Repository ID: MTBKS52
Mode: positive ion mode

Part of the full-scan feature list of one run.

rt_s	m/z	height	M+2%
249	603.095	4.2e1	-
250	1182.190	7.9e1	-
250	1694.400	6.8e1	-
250	1151.265	6.4e1	-
250	619.068	5.2e1	-
250	1184.204	4.6e1	-
250	569.778	3.0e1	-
250	1153.277	2.6e1	-
250	570.453	2.2e1	-
250	619.053	5.3e1	-
250	664.072	4.5e1	-
251	303.138	5.7e1	-
251	660.079	1.8e1	-
251	303.130	5.2e1	-
251	593.133	4.5e1	-
252	159.098	6.4e1	-
252	335.127	3.3e1	-
252	177.106	2.4e1	-
252	644.275	1.3e1	-
253	177.053	2.7e1	-
253	757.199	6.7e1	-
253	634.211	6.1e1	-
253	607.114	1.6e1	-
254	158.959	8.2e1	-
254	113.963	3.6e1	-
254	361.135	2.1e1	-
254	758.187	1.8e1	-
255	141.956	2.6e1	-
255	128.950	4.4e1	-
256	331.159	1.6e1	-
257	1189.311	5.7e1	-
257	341.135	3.4e1	-
257	738.052	1.9e1	-
257	1836.367	5.1e1	-
257	1213.276	4.4e1	-
258	1245.222	4.9e1	-
258	636.225	6.6e1	-
258	450.204	3.3e1	-
258	529.031	3.0e1	-
259	340.066	1.7e1	-
260	338.086	4.9e1	-
260	612.156	2.9e1	-
260	788.228	1.4e1	-
260	535.134	3.3e1	-
261	141.953	2.9e1	-
261	186.955	2.8e1	-
261	113.963	4.8e1	-
261	815.202	4.3e1	-
262	741.193	5.0e1	-
262	579.153	3.6e1	-
262	580.148	1.4e1	-
262	1021.224	2.4e1	-
263	780.161	4.2e1	-
263	1183.200	3.4e1	-
263	811.095	8.4e1	-
263	105.031	8.0e1	-
264	664.056	3.1e1	-
264	365.143	2.7e1	-
264	1381.335	7.4e1	-
265	1434.274	3.7e1	-
265	840.112	3.1e1	-
265	340.049	2.0e1	-
265	1573.376	7.7e1	-
265	1249.315	6.6e1	-
265	625.758	6.3e1	-
265	1465.279	4.7e1	-
265	802.174	4.3e1	-
265	786.604	1.7e1	-
266	629.998	3.7e1	-
266	630.175	3.3e1	-
266	1875.519	1.8e1	-
266	219.099	7.4e1	-
266	681.103	5.1e1	-
266	663.121	5.0e1	-
266	1271.313	3.9e1	-
266	1272.263	2.7e1	-
266	843.127	1.4e1	-
267	155.034	2.7e1	-
267	805.081	1.3e1	-
268	612.147	3.5e1	-
268	128.947	3.1e1	-
268	804.405	2.8e1	-
268	665.077	1.5e1	-
269	186.954	3.1e1	-
269	736.728	6.0e1	-
269	581.136	3.4e1	-
270	594.138	3.3e1	-
270	771.199	7.9e1	-
270	737.056	6.7e1	-
270	484.233	4.9e1	-
271	536.210	4.1e1	-
271	578.143	2.0e1	-
271	777.070	3.3e1	-
271	515.210	2.1e1	-
272	597.170	4.8e1	-
272	332.212	5.7e1	-
273	565.148	6.6e1	-
273	128.951	3.6e1	-
273	147.045	1.6e1	-
274	455.093	1.8e1	-
